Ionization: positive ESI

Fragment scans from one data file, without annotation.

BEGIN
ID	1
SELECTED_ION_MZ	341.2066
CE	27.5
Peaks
55.0550|6
57.0706|8
67.0550|10
69.0705|9
81.0706|9
85.0287|5
93.0705|10
95.0860|8
109.1013|5
133.1022|5
217.0821|9
225.8927|5
323.2577|7
341.2062|999
END

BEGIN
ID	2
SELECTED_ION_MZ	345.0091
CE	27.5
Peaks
177.0097|125
201.0089|187
214.9652|106
219.0200|924
220.0211|114
227.0256|229
238.9645|105
256.9760|773
267.0202|116
285.0305|99
298.9850|999
303.0411|516
304.0434|100
321.9962|112
END

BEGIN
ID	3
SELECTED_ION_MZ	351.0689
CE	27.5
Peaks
56.0031|19
164.0894|17
351.0691|999
END

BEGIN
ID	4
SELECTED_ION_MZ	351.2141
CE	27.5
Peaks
281.1373|5
351.2140|999
END

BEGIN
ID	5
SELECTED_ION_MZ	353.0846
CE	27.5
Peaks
56.9654|20
69.0343|36
73.0292|18
85.0291|64
97.0288|23
127.0395|26
143.0189|28
145.0499|18
173.0297|28
183.0493|27
203.0411|22
245.0516|46
255.0733|19
353.0845|999
END

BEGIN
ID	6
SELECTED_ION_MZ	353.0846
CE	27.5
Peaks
56.9654|20
69.0343|36
73.0292|18
85.0291|64
97.0288|23
127.0395|26
143.0189|28
145.0499|18
173.0297|28
183.0493|27
203.0411|22
245.0516|46
255.0733|19
353.0845|999
END

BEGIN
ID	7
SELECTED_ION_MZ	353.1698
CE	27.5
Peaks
62.9826|76
67.0551|33
81.0705|31
93.0704|24
95.0860|25
116.9928|43
199.0709|28
213.0864|27
255.0969|82
335.1594|784
336.1634|44
353.1701|999
END

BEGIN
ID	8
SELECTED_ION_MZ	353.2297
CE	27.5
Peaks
126.9774|6
188.0830|6
221.2318|5
335.2196|8
353.2295|999
END

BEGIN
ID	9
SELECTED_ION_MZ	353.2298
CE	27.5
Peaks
55.0551|5
60.0451|6
67.0549|7
69.0707|6
79.0548|11
80.0499|6
81.0705|11
93.0703|11
105.0703|7
107.0857|6
111.0807|10
293.2302|16
294.2419|12
353.2293|999
END

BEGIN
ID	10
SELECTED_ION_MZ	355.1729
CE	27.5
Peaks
81.0704|5
84.0813|7
105.0708|5
119.0858|6
135.0444|5
163.0394|11
210.1494|8
219.0287|6
355.1727|999
END

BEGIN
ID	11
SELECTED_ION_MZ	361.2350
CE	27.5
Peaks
57.0708|7
67.0549|8
70.0657|10
72.0814|11
81.0706|6
85.0290|5
88.0763|8
91.0548|6
93.0704|7
193.0496|15
262.1083|6
263.1617|8
315.1927|9
361.2350|999
END

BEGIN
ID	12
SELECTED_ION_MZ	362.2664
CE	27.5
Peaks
70.0658|6
256.2633|6
300.2894|12
321.1374|8
362.2663|999
END

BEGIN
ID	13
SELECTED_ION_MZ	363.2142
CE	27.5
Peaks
55.0739|5
88.0762|6
91.9749|5
173.8265|5
295.1846|5
343.7739|5
363.2142|999
END

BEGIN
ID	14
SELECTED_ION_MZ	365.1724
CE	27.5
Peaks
56.9656|102
269.1056|166
287.1157|54
365.1725|999
END

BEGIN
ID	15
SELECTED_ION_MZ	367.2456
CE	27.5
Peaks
55.0549|5
67.0551|6
79.0545|6
81.0705|14
91.0546|9
93.0703|5
93.0757|5
95.0859|7
107.0861|6
125.0964|6
195.0993|13
275.2026|6
293.2132|6
367.2454|999
END

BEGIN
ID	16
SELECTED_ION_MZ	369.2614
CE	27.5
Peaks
55.0550|6
67.0549|6
69.0707|7
79.0547|10
81.0703|15
83.9630|5
93.0704|8
95.0859|9
109.1018|5
131.0858|5
165.1273|7
295.2192|9
351.2537|7
369.2610|999
END

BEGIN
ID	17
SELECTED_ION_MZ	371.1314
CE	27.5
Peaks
85.0289|9
95.0496|5
98.9761|5
163.0384|5
164.1069|15
209.0789|11
209.1369|5
210.1122|14
371.1313|999
END

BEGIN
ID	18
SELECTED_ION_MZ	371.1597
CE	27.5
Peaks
57.0710|16
81.0706|16
93.0703|15
95.0497|16
150.0992|12
181.8320|13
250.0011|13
291.0885|15
313.1161|16
331.1576|22
349.1666|26
371.1592|999
END

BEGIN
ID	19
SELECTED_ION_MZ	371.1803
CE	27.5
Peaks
61.9748|202
62.9825|296
77.9695|334
103.9849|777
116.9928|182
131.0077|164
145.0236|383
187.0704|127
188.0783|300
217.0810|271
269.1134|140
285.1071|999
320.0904|83
353.1700|93
END

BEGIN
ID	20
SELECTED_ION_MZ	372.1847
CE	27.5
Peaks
56.9663|59
128.9862|31
185.0488|38
199.0642|49
203.0591|38
217.0746|62
237.0430|33
280.0966|34
331.1563|267
349.1682|999
350.1714|66
372.1840|167
END

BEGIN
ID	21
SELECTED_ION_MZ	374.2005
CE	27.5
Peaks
56.9657|211
80.9486|46
97.9680|57
110.9756|131
128.9861|137
146.9963|53
263.0960|55
315.1628|468
316.1661|37
333.1736|999
334.1778|59
351.1843|328
356.1891|111
374.2008|33
END

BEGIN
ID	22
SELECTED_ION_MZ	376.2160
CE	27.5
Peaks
56.9656|162
97.9680|35
110.9757|62
128.9861|81
146.9964|40
317.1785|322
335.1892|999
336.1926|67
353.1999|231
358.2051|138
END

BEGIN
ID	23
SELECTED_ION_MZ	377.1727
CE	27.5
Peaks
56.9656|374
67.0550|414
69.0707|583
79.0548|315
81.0706|525
88.0763|663
89.0796|325
93.0708|392
95.0863|309
107.0856|365
121.1020|313
165.1271|316
317.1964|467
377.1729|999
END

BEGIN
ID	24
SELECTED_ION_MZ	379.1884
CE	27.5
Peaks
69.0708|79
81.0705|116
91.0549|83
93.0706|69
95.0862|150
107.0857|78
177.0754|76
274.9755|70
292.9865|97
302.3579|73
305.2122|115
347.1828|94
361.1957|95
379.1933|999
END

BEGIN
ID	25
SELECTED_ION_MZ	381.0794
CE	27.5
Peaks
55.7268|22
63.8071|19
72.1898|20
78.6461|25
147.5683|22
167.8991|23
201.0169|28
381.0795|999
END

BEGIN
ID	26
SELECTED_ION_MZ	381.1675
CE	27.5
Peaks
56.9656|276
78.8714|88
81.0707|110
93.0709|96
107.0864|151
142.0394|104
205.1593|159
207.1005|101
229.0754|210
237.0893|227
243.0909|117
279.0978|135
335.1249|145
381.1666|999
END

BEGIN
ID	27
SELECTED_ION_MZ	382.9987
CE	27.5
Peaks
56.9656|80
98.9758|999
116.9862|478
134.9966|126
240.9866|48
258.9976|663
259.9996|42
277.0081|739
278.0099|51
END

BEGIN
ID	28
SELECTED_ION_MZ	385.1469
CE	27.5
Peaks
223.0936|10
224.1279|5
385.1466|999
END

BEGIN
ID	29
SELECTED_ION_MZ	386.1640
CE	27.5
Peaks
56.9656|422
110.9756|78
128.9860|107
146.9966|72
175.0155|148
317.1431|69
327.1267|229
331.1310|156
345.1370|567
346.1409|57
363.1476|999
364.1525|69
381.1584|396
386.1637|143
END

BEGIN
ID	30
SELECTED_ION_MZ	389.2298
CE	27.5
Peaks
95.0492|5
205.1422|5
243.1233|5
371.1524|8
389.2296|999
END

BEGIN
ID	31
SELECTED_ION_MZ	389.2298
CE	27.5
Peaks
56.9656|8
96.9222|6
205.1416|5
284.2947|5
315.1922|5
328.3196|7
330.1472|5
331.1583|5
348.1581|16
349.1691|21
353.1691|5
366.1691|7
389.2297|999
END

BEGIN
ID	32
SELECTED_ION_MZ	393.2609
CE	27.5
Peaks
57.0707|10
375.2484|9
393.2609|999
END

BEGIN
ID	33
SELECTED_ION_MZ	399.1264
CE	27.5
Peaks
56.9656|35
89.0603|29
98.9758|346
116.9862|162
134.9966|40
172.9431|18
190.9543|14
214.9546|14
232.9646|20
256.9640|59
274.9750|398
292.9855|199
381.1154|33
399.1262|999
END

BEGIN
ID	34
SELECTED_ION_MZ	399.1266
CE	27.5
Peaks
56.9657|67
98.9759|683
116.9863|305
134.9967|84
172.9434|36
214.9541|29
232.9645|53
256.9645|113
274.9751|781
292.9857|363
399.1264|999
END

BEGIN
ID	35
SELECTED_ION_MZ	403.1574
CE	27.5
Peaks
57.0273|5
85.0294|7
86.0972|11
98.9758|10
101.9498|5
121.0656|5
148.0486|6
237.0277|7
271.1156|6
303.0770|6
321.0877|14
333.0792|16
335.0950|14
403.1574|999
END

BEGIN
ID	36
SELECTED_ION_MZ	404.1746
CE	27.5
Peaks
56.9657|172
98.9758|999
116.9862|606
122.0363|47
134.9966|253
137.0598|512
140.0021|68
226.1114|213
235.0277|696
244.1219|95
253.0384|934
276.0544|152
344.1528|83
404.1738|955
END

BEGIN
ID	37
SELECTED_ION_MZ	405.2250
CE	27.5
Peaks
55.0551|9
69.0704|9
81.0705|13
91.0548|12
93.0703|12
95.0859|7
104.9929|15
105.0702|9
107.0858|7
119.0864|7
123.0807|8
331.2630|19
369.2404|8
405.2244|999
END

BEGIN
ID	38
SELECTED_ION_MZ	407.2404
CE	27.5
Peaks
56.9656|6
70.0659|6
295.1506|7
301.2939|9
309.1672|13
314.7202|5
325.1636|5
345.3185|5
347.1527|19
348.1613|5
349.1671|5
365.1625|9
407.2405|999
END

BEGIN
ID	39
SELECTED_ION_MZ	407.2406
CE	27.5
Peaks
56.9655|18
67.0548|12
81.0705|18
83.0857|12
91.0549|13
95.0862|18
96.9222|30
107.0860|18
251.1646|14
269.1068|25
309.0549|22
347.1515|13
367.1793|14
407.2402|999
END

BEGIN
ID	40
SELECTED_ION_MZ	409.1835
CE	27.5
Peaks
120.0809|9
199.0965|8
229.1203|6
231.1224|5
247.1286|13
285.0944|12
409.1831|999
END

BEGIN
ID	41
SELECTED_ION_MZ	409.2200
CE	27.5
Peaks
307.1653|7
335.1821|12
409.2197|999
END

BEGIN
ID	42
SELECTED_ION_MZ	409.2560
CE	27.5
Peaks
79.9236|5
127.9675|5
295.1505|5
396.2930|6
409.2559|999
END

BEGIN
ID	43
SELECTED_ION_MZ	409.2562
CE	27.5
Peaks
56.9655|5
295.1518|9
309.1699|7
331.1588|6
349.1685|14
367.1786|9
409.2558|999
END

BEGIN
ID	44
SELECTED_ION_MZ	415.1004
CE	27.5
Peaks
57.0341|41
85.0290|66
91.1080|33
97.0284|53
204.0282|37
213.0343|54
222.0394|75
245.1133|36
294.0606|48
322.9074|34
415.0990|999
END

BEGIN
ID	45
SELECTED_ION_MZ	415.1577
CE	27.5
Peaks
69.0342|7
70.0658|13
85.0288|6
91.0549|6
97.0288|12
105.0915|7
107.0498|9
135.0447|6
165.0554|8
167.0702|7
343.0998|8
383.1296|11
397.1431|7
415.1571|999
END

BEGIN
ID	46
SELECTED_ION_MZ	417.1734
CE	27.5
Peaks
69.0343|6
70.0662|5
85.0291|14
97.0293|5
115.0396|6
133.0501|6
255.1218|8
417.1735|999
END

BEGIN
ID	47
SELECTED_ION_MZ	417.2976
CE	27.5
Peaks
55.0551|17
57.0710|17
67.0551|17
95.0859|20
119.0859|31
373.1463|30
374.1487|22
387.1600|40
388.1676|23
389.1744|52
401.1373|25
402.1445|56
402.1914|20
417.2967|999
END

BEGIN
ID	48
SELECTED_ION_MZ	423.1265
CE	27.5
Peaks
85.0292|12
167.0699|11
175.1397|9
423.1261|999
END

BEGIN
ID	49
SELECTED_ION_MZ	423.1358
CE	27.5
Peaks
101.0089|112
119.0192|114
127.0240|84
143.0191|94
145.0347|265
155.0190|181
157.0345|110
171.0503|91
173.0296|151
185.0297|162
249.0819|255
267.0926|102
333.1030|328
363.1135|999
END

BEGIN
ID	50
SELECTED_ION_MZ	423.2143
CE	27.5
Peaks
67.0553|90
69.0705|88
79.0551|60
81.0707|101
93.0706|86
95.0860|122
96.0188|123
97.0654|66
105.0701|65
123.0808|75
179.1427|74
337.1620|128
351.1740|76
423.2135|999
END

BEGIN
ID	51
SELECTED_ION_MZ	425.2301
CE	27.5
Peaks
63.0052|18
80.9170|19
212.9162|22
425.2299|999
END

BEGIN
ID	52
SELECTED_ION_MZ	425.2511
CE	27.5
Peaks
81.0707|5
85.0294|5
91.0551|6
93.0708|7
95.0862|6
105.0705|5
107.0856|6
121.1008|5
167.0710|8
201.1484|5
202.1524|5
231.0829|5
425.2511|999
END

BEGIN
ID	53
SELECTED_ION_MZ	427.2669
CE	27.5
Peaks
67.0551|7
79.0549|5
81.0707|9
95.0861|8
119.0859|7
131.0859|5
165.0915|11
325.1192|10
427.2668|999
END

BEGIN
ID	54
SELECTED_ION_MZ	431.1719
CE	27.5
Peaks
81.0704|34
259.0609|65
273.0771|759
277.0721|90
291.0877|999
292.0906|34
307.0825|34
309.0975|36
314.1040|174
319.0831|35
333.0981|154
371.1497|123
389.1610|276
431.1705|402
END

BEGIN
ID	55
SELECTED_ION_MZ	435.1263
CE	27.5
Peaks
69.8950|37
69.9590|10
85.0291|12
86.0713|10
163.0602|14
229.0303|13
303.3399|12
435.1261|999
END

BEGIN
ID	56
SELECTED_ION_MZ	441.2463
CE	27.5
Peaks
120.0811|7
203.0525|17
261.1818|5
409.1369|14
441.2457|999
END

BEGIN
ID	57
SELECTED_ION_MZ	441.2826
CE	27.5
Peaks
55.0551|6
67.0549|5
69.0705|6
81.0705|10
93.0703|7
95.0861|7
109.1015|6
119.0854|5
165.0906|16
269.1744|5
341.1930|7
390.1591|5
441.2824|999
END

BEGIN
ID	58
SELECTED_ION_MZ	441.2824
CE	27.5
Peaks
67.0550|9
69.0706|6
79.0548|10
81.0705|18
93.0707|8
95.0861|10
105.0705|10
107.0861|11
109.0652|6
165.0915|17
269.1749|10
274.9738|7
397.0834|9
441.2823|999
END

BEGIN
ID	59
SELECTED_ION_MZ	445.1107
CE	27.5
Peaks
54.9584|20
57.0342|24
85.0290|73
97.0289|24
445.1102|999
END

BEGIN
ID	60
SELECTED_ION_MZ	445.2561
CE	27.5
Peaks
165.0913|14
427.2463|15
445.2561|999
END

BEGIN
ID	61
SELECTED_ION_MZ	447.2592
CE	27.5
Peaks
77.0091|119
95.0196|54
197.1024|113
215.1129|575
216.1145|31
227.1133|32
233.1234|135
235.1170|39
241.1284|34
253.1284|387
271.1390|525
272.1407|33
276.1441|47
447.2592|999
END

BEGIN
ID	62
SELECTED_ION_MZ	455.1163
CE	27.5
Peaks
92.0393|5
112.8960|9
350.2095|5
455.1161|999
END

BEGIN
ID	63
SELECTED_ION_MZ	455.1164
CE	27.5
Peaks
61.0439|6
191.0624|6
193.7728|6
293.0540|7
373.1531|9
455.1162|999
END

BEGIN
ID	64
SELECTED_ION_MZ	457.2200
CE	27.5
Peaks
52.9486|10
56.9655|16
71.0446|12
75.9177|9
111.9050|9
138.9177|11
161.0481|11
163.0392|15
163.8108|9
214.1102|10
295.1565|11
454.3492|11
457.2196|999
END

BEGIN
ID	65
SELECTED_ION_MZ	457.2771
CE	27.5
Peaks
55.0550|7
67.0550|5
81.0704|6
83.0858|5
91.0549|5
93.0704|5
95.0860|6
105.0701|5
107.0858|5
112.0761|5
119.0857|7
121.1008|5
145.1021|5
457.2772|999
END

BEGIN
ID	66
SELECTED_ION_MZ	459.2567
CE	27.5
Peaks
69.5805|14
115.0369|5
459.2565|999
END

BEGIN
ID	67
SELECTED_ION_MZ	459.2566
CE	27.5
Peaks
55.0549|6
67.0552|5
69.0709|5
81.0710|7
95.0860|6
105.0705|5
107.0861|8
115.0371|9
119.0862|6
138.0124|5
165.0910|9
252.0702|5
459.2568|999
END

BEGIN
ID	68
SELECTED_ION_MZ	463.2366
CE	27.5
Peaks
56.9656|178
213.0798|242
225.0797|54
231.0903|175
239.0957|45
251.0948|136
269.1059|999
287.1165|545
292.1219|67
463.2366|493
END

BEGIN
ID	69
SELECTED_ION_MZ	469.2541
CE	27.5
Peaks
257.1125|999
END

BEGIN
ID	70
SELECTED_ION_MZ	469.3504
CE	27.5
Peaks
57.0709|12
89.0606|20
91.0548|23
107.0860|13
108.0814|11
133.0859|8
183.1013|10
469.3501|999
END

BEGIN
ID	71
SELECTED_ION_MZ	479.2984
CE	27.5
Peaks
153.0159|15
195.0992|132
235.1305|88
387.2499|15
393.2243|125
461.2873|344
479.2982|999
END

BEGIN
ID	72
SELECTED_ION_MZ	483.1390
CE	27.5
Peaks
56.9657|61
98.9759|586
116.9862|195
143.0018|44
158.9966|246
177.0070|163
189.0435|61
201.0075|54
219.0175|120
237.0280|79
249.0281|77
291.0753|82
309.0854|228
423.1173|999
END

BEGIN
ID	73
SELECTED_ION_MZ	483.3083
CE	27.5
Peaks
55.9990|7
62.9826|9
67.0551|7
81.0707|12
104.1074|14
119.0861|8
193.0504|11
237.0757|11
255.9964|8
353.7550|8
395.2576|16
483.3082|999
END

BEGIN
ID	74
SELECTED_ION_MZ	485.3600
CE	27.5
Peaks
69.9849|14
69.9886|14
95.0864|8
207.0255|7
278.0785|7
343.2315|7
485.3600|999
END

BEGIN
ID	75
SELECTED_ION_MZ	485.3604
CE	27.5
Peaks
57.0707|5
88.0763|7
102.0917|6
136.0079|5
200.2012|7
228.2321|10
283.2634|9
284.2676|6
311.2949|8
312.2998|5
317.9830|5
485.3603|999
END

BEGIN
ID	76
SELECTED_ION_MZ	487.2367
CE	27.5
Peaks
56.9656|206
153.0222|78
171.0330|95
185.0486|66
199.0643|56
203.0590|47
217.0740|35
225.0795|40
251.0956|54
263.0950|176
281.1059|999
299.1165|477
304.1218|110
487.2367|545
END

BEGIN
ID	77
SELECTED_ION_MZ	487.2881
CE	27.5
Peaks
67.0549|16
79.0549|12
81.0705|16
83.0859|6
91.0550|9
93.0704|10
95.0861|12
97.0657|5
105.0704|11
109.1016|6
115.0372|13
121.1013|6
155.0101|6
487.2879|999
END

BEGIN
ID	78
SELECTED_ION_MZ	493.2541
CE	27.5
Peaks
269.1125|999
END

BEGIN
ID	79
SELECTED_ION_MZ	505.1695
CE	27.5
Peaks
89.0390|13
98.9758|14
117.0338|18
135.0440|34
145.0283|33
163.0390|302
175.0368|45
181.0496|10
343.1142|11
445.1738|16
505.1671|999
END

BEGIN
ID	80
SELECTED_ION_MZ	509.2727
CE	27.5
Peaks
81.0702|6
203.0534|10
368.3675|7
449.1512|26
455.9189|6
467.1615|6
509.2715|999
END

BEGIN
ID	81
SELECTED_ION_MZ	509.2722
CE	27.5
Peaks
60.9660|6
73.0975|6
109.1015|7
117.8803|6
120.0810|10
165.0913|10
185.0405|6
193.0492|6
307.8412|6
311.1836|7
330.0162|7
344.9865|6
417.8778|6
509.2713|999
END

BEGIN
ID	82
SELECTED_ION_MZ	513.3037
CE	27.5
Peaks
55.0552|5
57.0707|6
70.0658|5
88.0762|7
115.0370|8
256.2644|9
259.0783|6
283.2629|13
311.2569|5
513.3032|999
END

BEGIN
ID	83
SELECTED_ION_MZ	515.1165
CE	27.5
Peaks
56.9656|56
98.9758|105
128.9860|45
149.0129|55
170.9958|54
190.9856|56
201.0070|75
219.0176|73
232.9974|57
245.0511|87
261.0286|71
293.0536|47
455.1057|82
515.1129|999
END

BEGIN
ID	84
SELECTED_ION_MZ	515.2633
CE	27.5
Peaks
113.0004|8
184.0741|10
329.2477|6
340.1990|5
403.2862|6
487.2664|7
515.2629|999
END

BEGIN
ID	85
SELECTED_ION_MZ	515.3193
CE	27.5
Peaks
515.3196|999
END

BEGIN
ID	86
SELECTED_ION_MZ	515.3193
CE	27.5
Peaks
115.0370|11
312.2617|9
313.2738|6
515.3192|999
END

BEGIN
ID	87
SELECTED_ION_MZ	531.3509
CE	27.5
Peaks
153.0184|9
203.0526|36
271.0605|20
351.2865|34
369.2982|6
531.3504|999
END

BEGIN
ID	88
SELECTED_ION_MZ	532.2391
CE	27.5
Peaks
69.0343|39
79.0549|150
81.0705|999
203.1065|63
END

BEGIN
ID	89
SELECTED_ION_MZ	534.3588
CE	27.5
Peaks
60.0816|61
67.0551|55
71.0737|32
81.0706|63
86.0970|287
95.0861|42
125.0000|198
184.0734|999
END

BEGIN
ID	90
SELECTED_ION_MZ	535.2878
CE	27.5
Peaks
60.0816|23
81.0704|15
85.0290|14
86.0970|106
87.1003|20
104.1076|17
119.0859|14
124.9999|90
184.0733|359
185.0771|67
251.1255|60
307.1512|59
517.3107|24
535.2874|999
END

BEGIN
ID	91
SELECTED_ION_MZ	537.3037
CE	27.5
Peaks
537.3032|999
END
